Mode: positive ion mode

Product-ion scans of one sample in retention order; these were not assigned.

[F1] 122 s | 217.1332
217.1332=100%, 132.0661=12%
199.1236=10%, 183.1039=5%
145.0740=4%

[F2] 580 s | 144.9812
121.9653=100%, 123.9654=35%
103.9530=15%, 131.9612=15%
105.9519=8%, 133.9587=8%
122.9701=5%

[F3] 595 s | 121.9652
107.0716=100%, 106.0631=17%
108.0749=12%
